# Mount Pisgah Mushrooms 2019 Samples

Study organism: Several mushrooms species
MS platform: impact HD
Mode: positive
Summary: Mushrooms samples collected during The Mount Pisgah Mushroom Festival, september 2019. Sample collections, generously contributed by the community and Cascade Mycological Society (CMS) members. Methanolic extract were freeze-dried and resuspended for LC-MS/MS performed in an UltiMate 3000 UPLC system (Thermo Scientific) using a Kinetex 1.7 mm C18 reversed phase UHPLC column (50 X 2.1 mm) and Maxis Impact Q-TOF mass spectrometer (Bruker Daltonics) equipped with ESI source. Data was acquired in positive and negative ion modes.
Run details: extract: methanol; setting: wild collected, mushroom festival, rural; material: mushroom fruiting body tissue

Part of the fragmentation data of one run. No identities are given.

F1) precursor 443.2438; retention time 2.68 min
mass/charge	I
70.0335	52.2
86.0668	42.4
129.0774	60.0
130.0406	48.5
132.0567	38.1
157.0389	46.5
159.0697	68.5
169.0758	35.2
169.1119	32.3
170.0388	31.3
175.0986	76.9
185.0724	77.5
201.1045	31.0
213.0703	60.1
229.1114	31.0
270.1099	76.1
326.1698	64.4
343.1984	100.0

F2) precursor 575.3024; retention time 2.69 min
mass/charge	I
70.0335	46.5
86.0671	71.9
110.0442	25.1
127.0619	24.9
129.0777	87.9
136.0520	53.0
155.0593	30.3
173.1083	27.9
183.1292	49.9
197.1098	48.0
201.1045	37.5
211.1274	34.2
215.1209	35.0
225.1075	37.9
243.1187	38.1
326.1611	100.0
327.1635	24.8
344.1735	26.4

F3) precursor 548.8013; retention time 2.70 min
mass/charge	I
70.0331	29.2
86.0671	61.3
102.0276	34.3
110.0446	42.2
129.0774	100.0
136.0515	36.3
155.0598	24.5
157.0746	27.8
169.1125	27.0
185.0720	25.4
187.0879	33.6
197.1101	30.6
201.1059	43.5
215.1213	29.8
227.0870	28.3
229.1375	42.9
284.1118	36.1
381.2060	74.2

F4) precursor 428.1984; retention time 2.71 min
mass/charge	I
86.0671	8.4
104.0796	24.9
124.9747	7.9
129.0777	5.1
184.0538	100.0
185.0571	5.8
245.1227	4.9
428.1983	14.5

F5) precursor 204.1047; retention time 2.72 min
mass/charge	I
86.0667	27.3
103.0269	24.6
131.0259	8.1
158.0950	6.0
159.0239	5.1
187.0199	100.0
188.0237	17.5

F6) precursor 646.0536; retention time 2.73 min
mass/charge	I
84.0509	35.4
86.0672	53.2
129.0779	100.0
169.1130	36.3
173.0716	69.6
177.0674	86.6
183.1300	56.6
187.0887	45.3
201.1054	37.7
211.1269	43.4
215.1224	65.4
227.0873	33.5
243.1182	58.1
245.0977	46.4
471.2394	47.2
473.2215	39.1
643.3342	64.3
644.3422	46.2

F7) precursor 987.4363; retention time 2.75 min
mass/charge	I
162.0004	9.0
169.1022	4.4
245.1053	5.3
262.1331	5.4
348.1387	13.3
365.1656	36.3
366.1690	6.9
419.1780	5.2
494.2131	100.0
495.2161	22.1
496.2141	7.0

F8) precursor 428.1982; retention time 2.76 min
mass/charge	I
70.0333	28.3
84.0519	10.3
86.0671	19.3
110.0441	19.5
116.0446	23.6
120.0551	18.7
129.0771	32.1
157.0387	7.5
169.1126	100.0
170.1155	14.1
183.1295	24.5
184.0553	11.1
197.1100	75.6
198.1132	17.6
211.1259	12.7
215.1215	8.5
226.1371	8.6
229.1389	22.7

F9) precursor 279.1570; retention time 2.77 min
mass/charge	I
86.0666	24.1
103.0267	12.7
120.0554	100.0
121.0588	7.5
129.0768	5.2

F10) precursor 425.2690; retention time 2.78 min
mass/charge	I
70.0334	13.1
86.0671	9.5
116.0446	14.6
120.0550	5.9
129.0775	7.8
169.1128	100.0
170.1161	11.9
183.1298	5.6
197.1098	74.4
198.1133	9.4
229.1387	11.6
310.2012	8.2

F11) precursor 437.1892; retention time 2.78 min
mass/charge	I
70.0335	24.4
84.0513	20.0
86.0674	32.0
109.0749	19.8
110.0446	18.2
120.0544	29.0
129.0777	56.6
130.0250	18.5
133.0772	59.8
151.0894	68.2
169.1017	100.0
226.1389	16.4
236.1337	84.3
245.1048	16.0
291.1139	25.9
308.1411	17.2
357.1714	20.6
390.2401	20.1

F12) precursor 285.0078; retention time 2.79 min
mass/charge	I
65.0063	4.4
92.0209	78.5
108.0175	100.0
109.0211	5.1
110.0342	5.7
129.9921	13.0
155.9895	89.0
156.9924	4.9

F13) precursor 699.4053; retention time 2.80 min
mass/charge	I
143.0948	10.9
169.1130	24.6
171.0923	13.5
197.1101	31.2
197.1461	6.9
272.1471	100.0
273.1505	16.9
297.1434	11.3
311.1609	31.6
315.1560	13.6
329.1714	12.5
371.2202	7.7
382.2372	13.4
400.2482	20.3
410.2324	34.7
411.2357	8.6
428.2443	22.2
699.4052	11.8

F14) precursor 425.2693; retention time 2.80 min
mass/charge	I
70.0335	18.8
84.0508	5.7
86.0668	15.7
110.0448	7.8
116.0445	15.3
120.0554	14.6
129.0774	14.7
162.0004	5.5
169.1129	100.0
170.1158	10.1
183.1302	10.5
185.1443	5.0
197.1098	69.9
198.1129	7.8
211.1265	6.7
213.0695	5.1
229.1393	9.8
310.2007	6.9

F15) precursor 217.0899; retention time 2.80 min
mass/charge	I
83.0194	42.3
99.0169	8.4
101.0326	14.0
111.0172	76.2
113.0333	20.0
127.0501	16.7
137.0353	4.4
155.0482	100.0
156.0506	4.2
173.0603	49.0
217.0909	8.0

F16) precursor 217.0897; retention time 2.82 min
mass/charge	I
83.0195	45.0
99.0163	7.9
101.0326	19.1
111.0173	71.7
113.0332	21.6
127.0502	18.9
129.0294	4.2
137.0358	5.6
155.0480	100.0
156.0521	6.0
173.0608	39.0
217.0907	5.8

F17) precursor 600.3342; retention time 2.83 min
mass/charge	I
70.0335	6.3
129.0771	4.4
143.0945	4.1
155.0594	19.8
189.1040	8.9
242.0981	18.2
276.1418	7.7
281.1118	4.1
299.1230	11.7
315.1549	7.3
317.1347	4.9
333.1662	5.4
384.2166	6.6
412.2118	15.6
430.2236	100.0
431.2267	23.4
432.2298	4.1

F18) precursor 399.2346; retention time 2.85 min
mass/charge	I
70.0334	56.0
84.0512	30.8
86.0670	82.1
127.0623	23.0
129.0776	100.0
132.0774	54.0
155.0594	33.5
187.1243	22.9
197.1106	27.5
199.0899	33.8
201.1049	23.5
226.1387	54.9
227.0871	48.9
243.1188	33.9
254.1360	37.5
255.1609	38.5
327.1929	45.8
358.1881	27.6

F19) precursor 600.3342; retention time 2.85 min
mass/charge	I
70.0331	11.3
86.0670	11.3
129.0775	13.0
155.0597	26.6
183.1305	10.9
189.1043	10.6
201.1047	10.4
211.1268	7.8
215.1227	6.9
229.1378	6.5
242.0985	20.1
276.1423	7.0
299.1232	12.7
315.1543	8.7
384.2168	7.1
412.2123	16.9
430.2230	100.0
431.2259	22.2

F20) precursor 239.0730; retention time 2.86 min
mass/charge	I
103.0268	14.6
120.0554	100.0
121.0588	11.8

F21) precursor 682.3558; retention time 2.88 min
mass/charge	I
70.0338	31.6
86.0664	37.5
129.0773	40.8
183.1290	65.5
201.1052	23.7
211.1263	65.0
229.1394	33.8
266.1374	25.4
310.1647	26.6
326.1615	30.3
379.2254	28.0
493.2351	56.7
493.7394	26.5
622.0264	33.7
625.8134	100.0
626.3137	76.9
626.8184	32.4
682.3536	76.0

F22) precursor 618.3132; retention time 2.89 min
mass/charge	I
70.0333	11.1
86.0669	11.3
129.0775	13.8
136.0519	8.9
188.0517	6.2
201.1051	8.2
229.1388	58.3
230.1409	8.0
265.1041	16.6
293.1013	8.3
326.1967	100.0
327.2000	19.3
393.9638	7.3
455.9824	6.6
475.9895	6.8
477.9859	13.7
540.0046	39.8
558.0159	13.6

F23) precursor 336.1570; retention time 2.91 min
mass/charge	I
136.0378	100.0
137.0399	7.0
148.0389	46.2
204.1064	60.5
205.1093	5.6

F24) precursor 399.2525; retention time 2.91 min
mass/charge	I
70.0332	37.5
84.0522	10.2
86.0667	34.4
110.0446	20.5
116.0447	19.0
120.0548	18.1
127.0617	100.0
129.0775	23.0
143.0948	22.8
155.0594	95.7
156.0610	11.6
159.0691	10.9
171.0928	15.1
183.1299	22.4
229.1386	48.9
252.1563	13.2
284.1523	29.3
367.2309	10.3

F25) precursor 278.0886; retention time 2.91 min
mass/charge	I
84.0146	16.1
91.0253	17.8
120.0553	10.6
144.0576	4.7
158.0746	31.5
168.0596	12.4
186.0719	100.0
187.0751	10.1
204.0840	34.4
214.0691	5.9
232.0808	73.9
233.0837	8.1

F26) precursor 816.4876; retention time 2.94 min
mass/charge	I
86.0669	9.8
129.0782	6.7
215.1205	6.3
232.0807	26.9
243.1185	12.8
278.0894	6.6
300.0725	8.1
315.1578	8.3
326.1610	32.1
344.1735	24.3
350.1608	6.5
374.2311	13.6
411.2545	7.5
425.2332	26.4
443.2450	11.8
452.2829	6.3
473.3058	6.5
816.4870	100.0

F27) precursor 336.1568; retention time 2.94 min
mass/charge	I
84.0147	12.4
84.0508	11.6
101.0142	8.0
120.0549	19.0
127.0329	5.0
130.0623	5.2
136.0373	29.8
148.0394	9.3
161.0234	19.5
186.0723	32.1
189.0211	26.9
190.0236	4.8
204.0844	27.8
232.0805	100.0
233.0831	7.1
272.1021	6.6
272.1513	18.1
290.1624	26.7

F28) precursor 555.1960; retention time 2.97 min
mass/charge	I
86.0673	6.4
120.0554	4.8
129.0775	11.0
136.0513	6.0
169.1126	4.1
183.1292	4.4
186.0724	6.7
201.1044	4.8
204.0836	4.8
213.0697	4.3
229.1377	5.2
232.0812	100.0
233.0845	15.9
278.0903	5.3

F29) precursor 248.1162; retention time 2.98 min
mass/charge	I
75.9908	4.2
88.9766	11.4
97.0733	5.0
109.0744	17.7
122.0017	4.4
127.0867	9.7
159.0622	100.0
160.0652	6.8
210.1313	7.9

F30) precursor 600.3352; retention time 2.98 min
mass/charge	I
70.0333	24.8
86.0669	12.0
129.0780	12.9
155.0597	11.0
183.1296	54.8
211.1264	22.8
215.0864	17.2
215.1220	100.0
242.0985	68.4
268.1522	13.0
272.1104	44.1
327.1924	30.3
355.1887	13.4
357.2048	13.0
384.2162	9.9
412.2109	16.4
456.2764	32.2
600.3349	22.8

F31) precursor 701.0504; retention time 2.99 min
mass/charge	I
72.0493	32.9
86.0669	31.8
129.0776	69.7
183.1305	30.1
187.0892	65.3
201.1056	22.1
211.1266	43.6
215.0864	100.0
229.1028	43.7
229.1387	76.5
271.0950	25.0
314.1608	56.0
315.1600	22.2
324.2192	30.2
385.1992	26.1
502.2295	22.1
698.3365	35.7
699.3912	81.9

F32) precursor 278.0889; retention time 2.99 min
mass/charge	I
84.0154	25.6
91.0243	21.9
103.0267	11.4
120.0561	20.1
129.0444	11.0
130.0408	20.0
144.0562	8.3
156.0585	10.9
158.0743	37.9
168.0595	15.0
169.0436	8.3
184.0554	12.4
186.0723	100.0
187.0751	16.3
204.0850	36.6
230.0654	14.9
232.0811	69.1
276.1836	11.4

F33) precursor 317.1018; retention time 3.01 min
mass/charge	I
130.0406	73.6
131.0443	8.3
142.0414	24.8
144.0571	16.0
146.0369	12.0
158.0383	11.8
170.0397	20.7
180.0594	7.4
188.0529	17.9
193.0296	8.6
225.0857	29.6
252.1815	17.7
253.0831	20.7
254.1618	8.7
270.1930	19.5
271.0939	100.0
272.0966	14.3
315.1894	11.5

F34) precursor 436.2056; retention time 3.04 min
mass/charge	I
69.0381	5.3
84.0142	5.0
111.0903	8.2
115.9905	28.4
130.0257	4.5
142.0085	4.2
143.9881	27.7
162.0005	100.0
163.0036	7.0
163.9966	4.2
187.0956	35.7
188.0985	4.2
290.1300	11.1
361.1707	9.3

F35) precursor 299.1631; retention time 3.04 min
mass/charge	I
103.0263	3.3
107.0224	2.2
131.0244	1.6
149.0848	6.1
150.0920	10.3
151.1007	35.4
152.1042	2.9
163.1009	6.5
164.1091	8.0
207.0949	2.9
208.1031	7.9
299.1634	100.0

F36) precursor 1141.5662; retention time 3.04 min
mass/charge	I
215.1222	0.9
229.1054	0.9
244.1127	0.9
312.1427	0.9
326.1985	0.9
436.2025	1.3
601.2460	1.2
615.2694	1.7
728.3372	1.1
911.4530	1.3
992.5093	1.3
1097.5325	1.2
1137.6022	1.0
1138.5131	1.1
1138.5604	1.2
1138.6455	0.9
1139.6005	4.1
1141.5651	100.0

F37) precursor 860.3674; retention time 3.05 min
mass/charge	I
70.0334	10.9
129.0774	10.8
212.0851	43.4
215.1201	8.2
229.1121	16.4
229.1371	9.9
302.1381	100.0
303.1403	22.1
343.1340	22.9
410.1604	17.7
428.1703	16.7
433.1816	14.2
483.2178	21.6
541.2068	9.9
559.2169	37.8
644.2872	22.3
645.2917	8.4
860.3689	16.7

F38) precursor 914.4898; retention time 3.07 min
mass/charge	I
70.0331	17.1
86.0664	20.3
129.0783	22.7
136.0517	16.6
171.0916	16.2
183.1287	20.4
187.0895	18.3
211.1278	26.8
212.0851	22.9
213.0709	26.4
229.1360	21.1
326.1623	26.1
357.1672	16.3
427.2126	16.6
436.2038	18.8
558.3096	28.6
912.4999	32.2
914.4840	100.0

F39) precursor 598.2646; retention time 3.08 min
mass/charge	I
127.0867	12.5
130.0253	27.1
159.0622	90.7
162.0006	15.5
164.0498	13.7
179.0288	28.5
202.1079	16.9
208.0426	100.0
226.0545	22.3
238.0553	89.3
245.0440	17.7
256.0673	40.2
274.0788	31.6
287.1299	44.4
305.1414	23.0
512.2025	42.7
542.2133	13.1
560.2250	13.5

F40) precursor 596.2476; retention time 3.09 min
mass/charge	I
97.0004	13.4
127.0870	14.7
130.0255	26.3
159.0622	96.7
162.0008	13.8
164.0494	14.1
179.0285	23.7
202.1079	15.9
208.0427	100.0
209.0457	10.9
226.0543	17.5
238.0555	75.4
245.0441	14.3
256.0676	33.9
274.0788	21.5
287.1302	38.7
305.1412	18.4
512.2031	32.2

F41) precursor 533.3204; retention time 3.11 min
mass/charge	I
86.0668	44.4
120.0547	13.1
129.0777	49.2
159.0680	16.9
183.1291	11.9
201.1064	14.2
211.1258	14.0
269.1968	22.5
301.1177	13.3
305.1905	100.0
305.6924	37.7
435.2648	11.4
461.2681	26.6
475.2687	45.2
475.7691	27.0
517.8124	16.0
531.8126	24.5
533.3184	17.3

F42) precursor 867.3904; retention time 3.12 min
mass/charge	I
127.0871	6.2
159.0622	25.2
162.0004	6.5
179.0287	29.9
202.1080	20.3
287.1300	66.1
288.1278	10.7
305.1414	48.9
306.1451	8.4
308.0796	4.2
359.1546	27.0
360.1565	5.6
434.1898	100.0
435.1926	21.8
436.1909	6.9

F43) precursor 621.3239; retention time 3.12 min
mass/charge	I
86.0669	50.6
120.0549	24.5
200.1208	20.9
228.1178	100.0
229.1207	10.5
233.1490	14.9
261.1454	10.6
262.1047	8.6
281.0998	23.3
313.2122	28.0
341.2083	25.8
347.1995	10.4
375.1948	12.0
393.9645	8.3
475.9905	8.4
477.9850	15.6
540.0029	45.4
558.0141	12.4

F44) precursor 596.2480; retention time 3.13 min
mass/charge	I
70.0332	40.2
86.0670	59.2
110.0442	33.0
120.0548	58.1
129.0773	74.3
136.0511	29.3
159.0627	66.8
179.0284	21.0
183.1309	38.2
201.1038	25.1
208.0421	100.0
211.1281	23.6
215.1212	49.6
229.1376	30.7
238.0559	48.4
287.1304	27.8
311.1673	21.3
512.1992	22.6

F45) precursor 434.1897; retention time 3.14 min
mass/charge	I
75.9909	8.5
84.0148	4.3
99.0522	5.5
109.0743	5.9
127.0871	16.8
130.0253	5.9
143.9882	5.2
159.0622	100.0
160.0649	10.0
161.0583	4.8
162.0005	25.8
179.0284	20.0
184.0958	4.1
202.1075	14.2
233.0428	8.6
287.1298	22.2
359.1539	6.6

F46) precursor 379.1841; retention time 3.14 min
mass/charge	I
84.0145	6.7
122.0016	30.9
127.0868	18.3
130.0252	10.6
142.0090	5.7
159.0620	100.0
160.0658	8.3
161.0591	4.6
188.0182	11.3
202.1078	4.1
248.1157	13.5

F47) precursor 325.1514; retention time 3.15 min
mass/charge	I
79.0226	33.5
84.0141	51.0
84.9983	57.1
120.0546	58.7
145.0250	33.9
168.0585	54.3
192.1195	45.8
210.1301	36.8
211.1236	37.9
212.0910	42.2
262.1668	39.8
263.1430	33.5
264.1814	36.1
266.1393	58.9
284.1517	57.8
308.2068	42.7
323.2167	46.0
325.1545	100.0

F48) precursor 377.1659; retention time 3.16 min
mass/charge	I
84.0148	8.5
109.0742	4.3
122.0016	20.2
127.0869	16.3
130.0254	6.1
142.0085	6.7
159.0620	100.0
160.0652	9.1
161.0587	4.1
188.0184	8.0

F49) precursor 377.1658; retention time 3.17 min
mass/charge	I
84.0148	10.4
109.0745	6.7
122.0018	21.1
127.0868	14.5
130.0253	6.2
142.0088	6.7
159.0621	100.0
160.0651	8.7
188.0180	7.0

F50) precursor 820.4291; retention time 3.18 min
mass/charge	I
70.0336	11.3
183.1295	29.0
211.1270	23.5
213.1060	43.8
294.1688	12.1
328.2129	15.7
379.2264	19.6
407.2580	22.8
498.2152	12.6
611.3546	100.0
612.3585	28.2
619.3825	22.7
631.3154	16.1
631.8136	12.3
763.8876	29.1
764.3883	23.8
764.8953	14.3
820.4319	42.8

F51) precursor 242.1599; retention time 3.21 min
mass/charge	I
70.0333	4.1
79.0247	4.8
81.0397	7.3
91.0241	4.8
93.0409	5.9
95.0568	7.0
105.0436	11.9
107.0589	7.6
109.0379	8.2
113.0699	5.8
133.0775	8.9
145.0777	8.0
151.0889	13.1
182.1340	100.0
183.1369	11.1
187.0575	5.4
209.0260	19.8
242.1597	29.5

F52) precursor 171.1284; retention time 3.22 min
mass/charge	I
67.0212	4.2
72.0131	100.0
72.0496	5.9
73.0156	5.9
79.0230	8.0
81.0389	6.2
83.0555	22.1
89.0426	17.3
95.0567	12.2
117.0431	4.4
121.9967	4.8
133.0776	5.1
171.1295	15.5

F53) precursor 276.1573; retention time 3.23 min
mass/charge	I
68.0178	4.1
80.0198	4.5
83.0307	4.8
94.0359	13.1
95.0322	100.0
96.0348	5.6
138.1043	41.7
139.1076	6.2
150.1050	62.1
151.1090	7.5
161.0641	4.5
162.0801	19.7
188.1232	5.9
215.1379	4.3
230.1493	5.8
232.1648	68.1
233.1686	10.6

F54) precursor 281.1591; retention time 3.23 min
mass/charge	I
91.0241	5.6
100.0490	11.7
121.0718	6.9
127.0097	6.6
135.9896	12.5
136.0488	6.7
137.0277	5.7
144.0612	8.0
153.0182	49.5
154.0008	6.6
198.1119	6.6
216.1058	5.7
234.1229	5.7
263.1471	30.5
264.1563	7.2
279.1383	8.2
279.1947	16.3
281.1596	100.0

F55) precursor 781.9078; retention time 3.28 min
mass/charge	I
86.0671	36.4
116.0446	69.4
120.0549	31.0
129.0785	46.3
130.0412	28.7
159.0697	43.0
183.1300	31.6
226.1391	48.8
231.0810	68.1
325.2131	41.4
389.1366	29.8
424.2859	72.4
679.4154	49.9
724.3762	57.8
724.8771	46.4
725.3770	28.6
769.3343	39.9
781.9064	100.0

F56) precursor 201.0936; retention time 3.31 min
mass/charge	I
67.0210	10.0
77.0076	4.7
79.0239	6.2
81.0374	6.2
91.0256	29.9
93.0415	23.3
95.0196	5.6
95.0576	100.0
96.0598	4.0
109.0748	22.0
119.0600	12.2
137.0724	14.1

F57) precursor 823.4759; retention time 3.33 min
mass/charge	I
213.1062	72.7
214.1088	9.0
294.1687	27.2
302.1378	5.8
311.1959	10.7
326.1986	7.7
379.2630	8.2
407.2586	43.4
408.2625	10.8
498.2662	7.5
583.3589	19.5
584.3627	7.4
611.3546	100.0
612.3578	35.8
613.3637	8.3
619.3816	22.9
620.3857	8.8
823.4745	13.0

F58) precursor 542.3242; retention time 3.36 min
mass/charge	I
127.0077	28.6
145.0196	7.2
185.0788	77.2
186.0854	20.7
230.0790	5.3
403.2342	4.6
421.2460	13.6
422.2513	4.0
437.2406	13.4
480.3226	4.0
496.3141	7.4
498.3325	100.0
499.3351	33.0
500.3332	9.4

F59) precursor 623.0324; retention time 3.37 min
mass/charge	I
86.0672	6.3
120.0558	5.0
129.0771	4.8
269.9238	4.3
289.9308	6.2
331.9434	6.6
351.2046	7.3
351.9530	4.9
393.9641	17.3
413.9688	11.4
415.9666	11.8
455.9799	14.0
475.9898	19.2
477.9850	31.8
540.0034	79.1
541.0060	8.1
558.0140	26.9
623.0314	100.0

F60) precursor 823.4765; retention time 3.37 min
mass/charge	I
86.0670	16.4
120.0546	20.1
129.0777	15.1
136.0511	21.6
159.0698	10.9
197.1106	13.9
213.1057	73.3
215.1202	10.8
294.1680	38.7
311.1988	13.4
407.2575	43.9
408.2607	16.4
498.2672	10.9
583.3605	17.8
611.3535	100.0
612.3585	34.6
619.3797	21.2
823.4870	10.5

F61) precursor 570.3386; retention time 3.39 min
mass/charge	I
86.0669	4.4
104.0797	31.4
184.0537	100.0
185.0569	6.9
365.0977	6.5
412.2021	10.6
452.2352	6.5
534.3172	9.2
552.3273	11.9
570.3386	12.3

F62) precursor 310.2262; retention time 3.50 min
mass/charge	I
80.0193	4.0
192.1192	8.8
194.1347	4.7
264.2175	12.3
274.2028	4.4
290.2005	4.9
292.2151	100.0
293.2181	14.4
308.2181	5.5
310.2264	45.4

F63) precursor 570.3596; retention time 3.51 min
mass/charge	I
104.0796	4.1
184.0534	16.2
467.2939	21.9
468.2969	8.0
481.2721	5.7
483.2897	100.0
484.2932	29.8
485.2943	5.5
493.2743	5.7
511.2855	36.3
512.2893	11.4
568.3297	4.3
570.3598	30.5

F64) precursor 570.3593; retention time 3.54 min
mass/charge	I
70.0335	8.6
86.0666	8.6
104.0792	25.1
120.0571	13.8
129.0780	8.8
184.0534	87.0
465.2737	11.1
467.2942	23.5
481.2731	37.0
482.2752	12.2
483.2871	100.0
484.2914	25.7
509.2715	12.0
511.2841	31.5
512.2872	14.2
552.3257	9.3
568.3295	22.2
570.3535	40.0

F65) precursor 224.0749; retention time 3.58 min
mass/charge	I
107.0584	5.3
110.0438	5.4
121.0260	16.5
132.0207	23.7
136.0513	4.9
149.0246	88.3
150.0279	4.8
160.0175	53.0
161.0210	4.9
164.0497	70.9
164.0854	6.3
165.0542	10.7
192.0468	100.0
193.0487	6.3
206.1343	4.1
224.0751	76.7

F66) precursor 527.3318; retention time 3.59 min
mass/charge	I
236.1331	4.7
275.1485	100.0
276.1516	17.8
277.1642	25.1
279.1790	18.8
512.3525	5.2

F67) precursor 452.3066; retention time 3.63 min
mass/charge	I
95.0324	2.8
110.0447	37.8
111.0484	2.5
112.0605	3.5
125.0717	1.7
139.0892	1.9
156.0545	38.3
157.0567	3.4
184.0568	1.8
388.2811	2.2
404.2827	3.2
406.3000	35.4
407.3008	9.9
408.3112	4.6
434.2936	1.6
450.2902	12.0
452.3068	100.0

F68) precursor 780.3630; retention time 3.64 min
mass/charge	I
120.0564	15.7
130.0260	19.7
179.0266	16.0
184.0565	14.5
208.0426	26.3
238.0552	41.7
239.0578	13.2
256.0659	22.6
274.0802	49.8
291.1828	26.0
293.1985	100.0
294.1997	27.6
295.2140	18.3
386.0920	16.3
434.1158	16.6
452.1316	13.5
470.1375	14.9
471.2458	14.7

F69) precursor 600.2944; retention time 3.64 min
mass/charge	I
95.0196	7.1
130.0261	8.2
149.0733	11.5
162.0000	23.0
163.0901	18.6
177.1068	7.9
179.0286	41.6
191.0885	9.2
209.0981	39.5
210.1035	6.9
233.0426	17.3
275.1868	17.3
293.1990	100.0
294.2019	21.1
299.1319	11.9
308.0789	25.9
351.2041	9.0
453.2356	10.5

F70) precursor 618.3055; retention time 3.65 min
mass/charge	I
149.0735	7.3
157.0638	7.5
162.0006	8.4
163.0905	13.2
177.0121	11.9
179.0282	13.2
209.0996	28.2
275.1872	13.2
293.1986	100.0
294.2022	20.1
299.1302	19.9
308.0795	12.2
315.1628	6.8
368.2161	6.9
453.2370	14.0
471.2473	7.7
525.2584	5.6
540.0033	10.3

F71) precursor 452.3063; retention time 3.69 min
mass/charge	I
83.0557	2.1
95.0320	2.0
110.0446	38.5
111.0502	3.8
112.0600	2.9
156.0545	37.4
157.0585	3.5
388.2870	1.9
406.2999	34.6
407.3025	10.2
408.3124	4.9
452.3065	100.0

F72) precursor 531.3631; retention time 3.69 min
mass/charge	I
236.1332	43.3
237.1358	4.5
247.1515	7.6
275.1484	7.7
276.1523	4.4
277.1638	100.0
278.1678	14.9
279.1779	8.4
494.3446	12.7
495.3466	4.4
512.3563	26.8
513.3597	7.6
531.3690	9.6

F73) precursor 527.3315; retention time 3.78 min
mass/charge	I
236.1338	9.0
275.1484	100.0
276.1521	16.2
277.1631	7.5
293.1600	32.1
294.1628	5.8
494.3439	4.0
512.3550	4.0

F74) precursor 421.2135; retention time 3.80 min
mass/charge	I
90.0258	7.6
130.0224	8.0
201.0216	10.4
203.0339	30.2
219.0848	22.5
262.1664	13.4
272.1853	7.1
290.1996	18.1
308.2156	9.4
360.2464	27.2
361.2393	6.4
369.1875	6.5
404.2740	6.2
405.2745	9.6
418.2874	6.7
419.2234	7.1
419.2838	7.6
421.2129	100.0
